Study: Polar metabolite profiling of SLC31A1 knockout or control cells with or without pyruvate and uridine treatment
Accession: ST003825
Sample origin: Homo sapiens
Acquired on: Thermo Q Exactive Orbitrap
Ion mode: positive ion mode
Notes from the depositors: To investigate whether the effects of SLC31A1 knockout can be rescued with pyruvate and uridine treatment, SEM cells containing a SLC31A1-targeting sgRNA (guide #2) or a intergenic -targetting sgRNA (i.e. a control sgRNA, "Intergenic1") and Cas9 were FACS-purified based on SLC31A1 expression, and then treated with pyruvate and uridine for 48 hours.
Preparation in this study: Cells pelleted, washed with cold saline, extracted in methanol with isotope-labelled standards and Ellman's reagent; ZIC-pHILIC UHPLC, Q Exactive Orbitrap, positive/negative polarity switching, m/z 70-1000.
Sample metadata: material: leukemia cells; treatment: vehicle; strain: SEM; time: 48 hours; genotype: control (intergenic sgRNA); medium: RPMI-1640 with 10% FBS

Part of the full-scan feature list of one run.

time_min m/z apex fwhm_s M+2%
6.94 452.074 6.0e4 16 -
6.94 235.100 5.2e4 18 -
6.94 482.150 5.1e4 13 -
6.94 332.097 4.9e4 33 -
6.94 329.060 4.5e4 10 -
6.96 183.076 2.4e5 28 -
6.96 154.050 1.9e5 21 -
6.96 463.088 1.7e5 25 -
6.96 261.144 1.4e5 21 -
6.96 272.076 1.3e5 36 -
6.96 371.052 1.2e5 19 -
6.96 389.122 9.4e4 37 -
6.96 279.058 9.2e4 57 -
6.96 313.102 9.1e4 24 -
6.96 216.098 8.3e4 19 -
6.96 385.072 7.4e4 22 -
6.99 230.186 3.8e5 37 -
6.99 167.154 2.9e5 119 -
6.99 297.068 2.7e5 25 -
6.99 160.133 2.5e5 13 -
6.99 433.107 2.3e5 24 -
6.99 165.066 1.3e5 37 -
6.99 138.055 1.2e5 102 -
6.99 227.066 1.1e5 22 -
6.99 391.122 1.0e5 39 -
6.99 409.084 8.8e4 28 -
6.99 304.149 7.6e4 12 -
6.99 155.010 6.8e4 16 -
6.99 383.100 6.7e4 18 -
6.99 462.091 6.1e4 9 -
6.99 214.032 6.1e4 15 -
6.99 298.053 5.7e4 24 -
6.99 269.113 5.4e4 10 -
6.99 268.129 5.4e4 25 -
7.01 116.037 3.0e5 7 -
7.01 277.091 1.1e5 21 -
7.01 230.140 1.1e5 82 -
7.01 417.064 8.9e4 19 -
7.01 316.101 8.4e4 85 -
7.01 442.098 7.7e4 18 -
7.01 257.186 6.8e4 6 -
7.01 114.055 6.1e4 30 -
7.01 314.134 5.2e4 45 -
7.01 178.050 4.9e4 9 -
7.04 116.083 1.2e5 13 -
7.04 326.107 8.7e4 25 -
7.04 327.069 8.7e4 27 -
7.04 140.126 8.1e4 64 -
7.04 323.079 7.6e4 93 -
7.04 136.039 7.1e4 22 -
7.04 372.138 6.5e4 13 -
7.04 582.145 6.2e4 7 -
7.04 478.154 5.1e4 12 -
7.06 156.102 4.3e5 16 -
7.06 125.071 3.6e5 266 -
7.06 176.092 1.7e5 30 -
7.06 461.358 1.2e5 84 -
7.06 420.149 7.6e4 13 -
7.06 121.087 6.5e4 15 -
7.06 139.087 5.3e4 6 -
7.09 190.107 2.8e5 72 -
7.09 244.093 1.0e5 22 -
7.09 480.115 1.0e5 27 -
7.09 648.190 8.8e4 13 -
7.09 179.034 7.9e4 24 -
7.09 485.070 7.6e4 16 -
7.09 460.202 7.6e4 33 -
7.09 163.111 6.8e4 7 -
7.09 420.317 6.7e4 10 -
7.09 101.060 6.7e4 30 -
7.09 194.102 6.7e4 15 -
7.09 181.049 6.4e4 10 -
7.09 527.096 6.0e4 46 -
7.09 130.061 5.8e4 40 -
7.09 228.086 5.3e4 9 -
7.09 348.100 5.2e4 21 -
7.11 117.068 3.8e5 16 -
7.11 261.060 2.2e5 69 -
7.11 141.018 1.7e5 25 -
7.11 158.092 1.5e5 18 -
7.11 296.130 1.4e5 76 -
7.11 219.019 1.3e5 15 -
7.11 155.034 1.2e5 25 -
7.11 462.160 1.1e5 25 -
7.11 149.044 9.8e4 19 -
7.11 179.081 9.5e4 40 -
7.11 490.154 9.4e4 18 -
7.11 71.013 5.5e4 18 -
7.13 321.128 4.2e5 40 -
7.13 241.154 3.5e5 19 -
7.13 209.044 2.3e5 30 -
7.13 380.089 1.2e5 98 -
7.13 116.080 1.2e5 12 -
7.13 389.030 1.2e5 30 -
7.13 165.113 1.2e5 64 -
7.13 116.084 9.6e4 9 -
7.13 376.093 8.3e4 9 -
7.13 344.057 7.7e4 54 -
7.13 215.139 7.0e4 24 -
7.13 159.185 6.9e4 46 -
7.13 187.180 4.6e4 10 -
7.16 113.023 1.1e5 30 -
7.16 329.004 8.0e4 69 -
7.16 175.071 7.5e4 16 -
7.16 398.128 6.0e4 15 -
7.16 310.175 5.6e4 19 -
7.16 158.081 5.5e4 49 -
7.16 322.102 5.3e4 27 -
7.16 121.063 5.3e4 16 -
7.18 130.159 2.3e5 64 -
7.18 263.064 2.1e5 22 -
7.18 173.044 1.5e5 22 -
7.18 499.066 8.5e4 21 -
7.18 369.078 6.1e4 40 -
7.21 197.044 4.2e5 25 -
7.21 555.109 2.3e5 16 -
7.21 234.077 8.7e4 52 -
7.21 399.068 8.6e4 16 -
7.21 412.143 7.2e4 42 -
7.21 429.095 4.7e4 15 -
7.21 136.021 4.2e4 12 -
7.23 308.133 3.6e5 49 -
7.23 230.066 2.8e5 70 -
7.23 333.128 2.7e5 54 -
7.23 279.070 2.0e5 27 -
7.23 263.095 1.9e5 27 -
7.23 183.029 1.8e5 25 -
7.23 289.072 1.7e5 25 -
7.23 366.051 7.8e4 27 -
7.23 170.045 7.5e4 70 -
7.23 533.131 7.4e4 22 -
7.23 96.044 7.2e4 140 -
7.23 207.124 6.2e4 45 -
7.23 242.158 5.4e4 7 -
7.26 173.081 1.2e5 19 -
7.26 703.005 1.0e5 16 -
7.26 215.103 7.1e4 58 -
7.26 290.087 5.6e4 19 -
7.26 788.607 5.4e4 10 -
7.26 160.097 5.3e4 23 -
7.28 187.071 3.9e5 52 -
7.28 147.044 3.4e5 13 -
7.28 347.096 3.3e5 70 -
7.28 119.049 3.1e5 16 -
7.28 213.106 1.2e5 19 -
7.28 118.065 1.2e5 21 -
7.28 301.031 9.0e4 25 -
7.28 326.084 7.9e4 13 -
7.28 233.134 6.3e4 13 -
7.28 200.103 5.7e4 29 -
7.28 240.050 5.2e4 27 -
7.28 73.028 5.1e4 34 -
7.28 263.187 4.8e4 15 -
7.31 225.072 4.0e5 45 -
7.31 127.076 4.0e5 13 -
7.31 191.105 3.9e5 13 -
7.31 156.074 3.2e5 13 -
7.31 428.092 2.6e5 24 -
7.31 201.051 2.2e5 26 -
7.31 144.096 1.0e5 15 -
7.31 169.061 1.0e5 70 -
7.31 123.079 7.7e4 23 -
7.31 313.143 4.9e4 33 -
7.33 367.048 1.9e5 31 -
7.33 153.066 1.8e5 30 -
7.33 466.154 6.9e4 33 -
7.33 319.076 6.1e4 17 -
7.33 113.071 5.9e4 25 -
7.33 198.149 5.2e4 24 -
7.33 75.055 4.8e4 39 -
7.36 128.071 3.9e5 15 -
7.36 190.035 3.4e5 52 -
7.36 786.157 1.8e5 13 -
7.36 257.090 1.1e5 16 -
7.36 182.165 1.0e5 121 -
7.36 318.117 1.0e5 22 -
7.36 151.087 5.4e4 17 -
7.38 208.045 2.0e5 64 -
7.38 229.154 1.1e5 18 -
7.38 144.029 6.9e4 33 -
7.41 122.081 4.1e5 15 -
7.41 233.113 1.6e5 46 -
7.41 420.317 6.6e4 35 -
7.41 205.082 4.7e4 9 -
7.43 164.067 1.5e5 36 -
7.43 332.144 7.8e4 48 -
7.43 218.085 6.2e4 18 -
7.43 246.001 6.1e4 17 -
7.43 170.081 5.9e4 17 -
7.43 347.058 5.4e4 8 -
7.43 327.069 5.0e4 17 -
7.43 252.097 4.7e4 8 -
7.46 230.027 3.9e5 72 -
7.46 206.066 1.5e5 67 -
7.46 120.061 7.9e4 6 -
7.46 286.055 7.6e4 17 -
7.46 115.050 5.3e4 43 -
7.46 580.066 4.5e4 11 -
7.48 302.086 1.2e5 75 -
7.48 379.085 8.3e4 39 -
